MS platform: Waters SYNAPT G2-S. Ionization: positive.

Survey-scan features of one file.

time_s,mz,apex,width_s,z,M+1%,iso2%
1012,445.2623,5.9e2,107,-,-,-
1012,836.5865,5.0e2,37,-,-,-
1012,298.1867,5.0e2,37,-,-,-
1017,613.1690,1.9e3,34,-,-,-
1017,358.0691,9.9e2,41,-,-,-
1017,465.3445,9.5e2,78,-,-,-
1017,299.1611,6.6e2,37,-,-,-
1017,584.4742,6.3e2,82,-,-,-
1017,520.1369,6.3e2,144,-,-,-
1017,184.1699,4.8e2,50,-,-,-
1017,270.3132,4.6e2,25,-,-,-
1017,158.1289,3.9e2,29,-,-,-
1020,177.1122,1.5e3,247,-,-,-
1020,829.6758,1.0e3,58,-,-,-
1020,439.1974,7.6e2,70,-,-,-
1020,764.5310,7.3e2,185,-,-,-
1020,158.1541,7.0e2,197,-,-,-
1020,357.2110,4.1e2,37,-,-,-
1020,288.2911,3.7e2,44,-,-,-
1025,688.1976,5.1e3,247,-,-,-
1025,788.5962,9.4e2,61,-,-,-
1025,848.7678,9.3e2,74,-,-,-
1025,763.2304,9.2e2,32,-,-,-
1025,308.0251,8.1e2,119,-,-,-
1025,822.7380,7.3e2,41,-,-,-
1025,226.1435,7.0e2,234,-,-,-
1025,836.7565,6.4e2,37,-,-,-
1025,737.6344,6.0e2,90,-,-,-
1025,521.1344,5.8e2,70,-,-,-
1025,344.0147,5.4e2,103,-,-,-
1025,236.2013,5.3e2,41,-,-,-
1025,264.1959,4.5e2,46,-,-,-
1029,723.5082,1.4e3,86,-,-,-
1029,750.5193,1.2e3,173,1,62,-
1029,816.6233,6.8e2,42,-,-,-
1029,179.1180,6.5e2,103,-,-,-
1029,103.9559,5.6e2,29,-,-,-
1029,499.1495,5.5e2,34,-,-,-
1029,401.2373,4.4e2,37,-,-,-
1029,292.1895,4.3e2,70,-,-,-
1029,809.7425,3.8e2,61,-,-,-
1033,537.1642,3.9e3,251,-,-,-
1033,845.7078,1.2e3,37,-,-,-
1033,487.5065,1.2e3,79,-,-,-
1033,814.6304,1.0e3,71,-,-,-
1033,652.4088,8.5e2,206,-,-,-
1033,817.6394,7.5e2,83,-,-,-
1033,181.1338,7.4e2,267,-,-,-
1033,311.2066,7.2e2,32,-,-,-
1033,207.1847,6.0e2,49,-,-,-
1033,804.6450,5.8e2,66,-,-,-
1033,251.1785,4.4e2,66,-,-,-
1033,196.1704,3.4e2,37,-,-,-
1037,788.6069,1.0e3,20,1,74,-
1037,837.6065,9.4e2,95,-,-,-
1037,495.2635,9.1e2,181,-,-,-
1037,551.3277,5.8e2,147,-,-,-
1037,775.6154,5.7e2,66,-,-,-
1037,813.5957,5.7e2,46,-,-,-
1037,149.0596,3.7e2,20,-,-,-
1041,402.3566,1.5e3,173,-,-,-
1041,786.6011,1.3e3,54,-,-,-
1041,608.3865,1.2e3,131,-,-,-
1041,732.5339,8.8e2,54,-,-,-
1041,839.6366,6.6e2,73,-,-,-
1041,803.6579,6.5e2,17,-,-,-
1041,437.3137,6.4e2,95,-,-,-
1041,838.7827,6.1e2,58,-,-,-
1041,311.2692,5.1e2,32,-,-,-
1041,601.5174,5.0e2,20,-,-,-
1041,773.6043,4.6e2,29,-,-,-
1041,590.4239,4.4e2,29,-,-,-
1041,575.4986,4.1e2,53,-,-,-
1041,540.1620,4.0e2,44,-,-,-
1045,283.1748,1.5e3,185,-,-,-
1045,600.4656,9.5e2,103,-,-,-
1045,186.1852,8.4e2,95,-,-,-
1045,363.3089,7.8e2,164,-,-,-
1045,688.5175,6.5e2,91,-,-,-
1045,202.1796,5.3e2,156,-,-,-
1045,565.5171,4.7e2,62,-,-,-
1045,811.6068,4.5e2,37,-,-,-
1045,665.4184,4.4e2,24,-,-,-
1045,225.1602,4.4e2,86,-,-,-
1049,206.1192,1.1e3,44,-,-,-
1049,710.2071,9.0e2,108,-,-,-
1049,552.6331,7.4e2,230,-,-,-
1049,690.1958,6.8e2,74,-,-,-
1049,308.2186,6.5e2,95,-,-,-
1049,634.4503,6.4e2,54,-,-,-
1049,746.5588,5.9e2,71,-,-,-
1049,268.9973,4.8e2,29,-,-,-
1054,843.6844,1.6e3,102,-,-,-
1054,206.1174,1.2e3,188,-,-,-
1054,668.6115,1.2e3,62,-,-,-
1054,380.2936,1.0e3,201,-,-,-
1054,237.1604,1.0e3,151,-,-,-
1054,236.1642,7.6e2,186,-,-,-
1054,305.1545,6.6e2,91,-,-,-
1054,750.5081,6.1e2,25,-,-,-
